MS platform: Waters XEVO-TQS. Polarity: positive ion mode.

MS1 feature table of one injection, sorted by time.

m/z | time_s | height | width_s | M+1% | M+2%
142.715 | 304 | 6.9e6 | 45 | - | -
116.138 | 304 | 4.2e6 | 35 | - | -
199.198 | 304 | 4.2e6 | 66 | - | -
141.563 | 304 | 2.8e6 | 28 | - | -
177.361 | 304 | 2.6e6 | 7 | - | -
125.809 | 304 | 2.3e6 | 5 | - | -
143.484 | 305 | 3.8e6 | 63 | - | -
176.977 | 305 | 3.0e6 | 5 | - | -
184.661 | 305 | 2.9e6 | 39 | - | -
182.932 | 305 | 2.6e6 | 17 | - | -
199.326 | 305 | 2.6e6 | 20 | - | -
238.580 | 306 | 4.2e6 | 19 | - | -
87.447 | 306 | 4.1e6 | 24 | - | -
111.783 | 306 | 3.7e6 | 16 | - | -
183.060 | 306 | 3.3e6 | 9 | - | -
166.538 | 306 | 3.1e6 | 9 | - | -
143.548 | 306 | 3.1e6 | 12 | - | -
125.681 | 306 | 2.9e6 | 12 | - | -
239.541 | 307 | 6.9e6 | 16 | - | -
96.669 | 307 | 2.6e6 | 20 | - | -
111.719 | 307 | 2.4e6 | 8 | - | -
170.957 | 307 | 2.3e6 | 9 | - | -
261.185 | 308 | 7.6e6 | 17 | - | -
239.477 | 308 | 7.6e6 | 15 | - | -
261.313 | 308 | 7.3e6 | 17 | - | -
260.672 | 308 | 6.7e6 | 14 | - | -
126.193 | 308 | 3.8e6 | 39 | - | -
239.669 | 308 | 2.5e6 | 13 | - | -
173.455 | 308 | 2.5e6 | 7 | - | -
278.602 | 308 | 2.5e6 | 19 | - | -
177.041 | 308 | 2.5e6 | 5 | - | -
261.377 | 309 | 7.1e6 | 17 | - | -
260.608 | 309 | 5.5e6 | 16 | - | -
195.035 | 309 | 3.8e6 | 18 | - | -
185.174 | 309 | 3.7e6 | 32 | - | -
143.740 | 309 | 3.5e6 | 93 | - | -
60.676 | 309 | 3.1e6 | 11 | - | -
166.730 | 309 | 3.1e6 | 11 | - | -
199.390 | 309 | 2.7e6 | 20 | - | -
173.583 | 309 | 2.2e6 | 13 | - | -
261.441 | 310 | 5.7e6 | 18 | - | -
138.553 | 310 | 2.6e6 | 9 | - | -
113.320 | 310 | 2.5e6 | 8 | - | -
195.164 | 310 | 2.4e6 | 6 | - | -
84.565 | 310 | 2.4e6 | 8 | - | -
166.923 | 311 | 4.2e6 | 68 | - | -
96.925 | 311 | 3.9e6 | 115 | - | -
111.527 | 311 | 3.4e6 | 20 | - | -
166.602 | 311 | 3.2e6 | 19 | - | -
166.346 | 311 | 3.0e6 | 11 | - | -
176.913 | 311 | 2.7e6 | 5 | - | -
56.193 | 312 | 3.6e6 | 19 | - | -
98.591 | 312 | 3.5e6 | 18 | - | -
183.124 | 312 | 3.2e6 | 9 | - | -
115.626 | 312 | 2.4e6 | 8 | - | -
260.864 | 313 | 7.6e6 | 18 | - | -
84.885 | 313 | 4.2e6 | 101 | - | -
113.000 | 313 | 3.8e6 | 10 | - | -
84.757 | 313 | 3.4e6 | 12 | - | -
261.569 | 313 | 3.2e6 | 9 | - | -
84.629 | 313 | 3.1e6 | 36 | - | -
60.420 | 313 | 2.7e6 | 9 | - | -
181.780 | 313 | 2.5e6 | 9 | - | -
123.503 | 313 | 2.5e6 | 8 | - | -
260.736 | 314 | 6.3e6 | 23 | - | -
185.110 | 314 | 5.7e6 | 23 | - | -
166.090 | 314 | 4.2e6 | 98 | - | -
239.605 | 314 | 4.0e6 | 14 | - | -
182.804 | 314 | 2.3e6 | 14 | - | -
161.287 | 315 | 4.1e6 | 41 | - | -
116.202 | 315 | 2.6e6 | 12 | - | -
184.533 | 316 | 5.8e6 | 37 | - | -
55.873 | 316 | 4.0e6 | 28 | - | -
182.164 | 316 | 3.3e6 | 15 | - | -
183.188 | 316 | 3.3e6 | 16 | - | -
111.847 | 316 | 3.1e6 | 9 | - | -
140.602 | 316 | 3.1e6 | 21 | - | -
159.302 | 316 | 2.7e6 | 8 | - | -
182.548 | 316 | 2.6e6 | 8 | - | -
112.040 | 317 | 4.5e6 | 34 | - | -
140.538 | 317 | 3.5e6 | 20 | - | -
176.849 | 317 | 3.4e6 | 13 | - | -
60.868 | 317 | 2.9e6 | 18 | - | -
110.503 | 318 | 4.5e6 | 37 | - | -
125.873 | 318 | 4.0e6 | 35 | - | -
85.269 | 318 | 3.8e6 | 70 | - | -
126.129 | 318 | 3.0e6 | 18 | - | -
126.321 | 318 | 3.0e6 | 9 | - | -
182.036 | 318 | 2.8e6 | 27 | - | -
121.582 | 318 | 2.8e6 | 23 | - | -
149.120 | 318 | 2.2e6 | 7 | - | -
200.351 | 319 | 5.0e6 | 43 | - | -
125.360 | 319 | 3.9e6 | 24 | - | -
177.041 | 319 | 3.4e6 | 12 | - | -
177.361 | 319 | 2.7e6 | 8 | - | -
129.715 | 319 | 2.5e6 | 8 | - | -
141.499 | 319 | 2.4e6 | 5 | - | -
174.159 | 319 | 2.1e6 | 6 | - | -
200.415 | 320 | 4.3e6 | 17 | - | -
140.666 | 320 | 3.2e6 | 22 | - | -
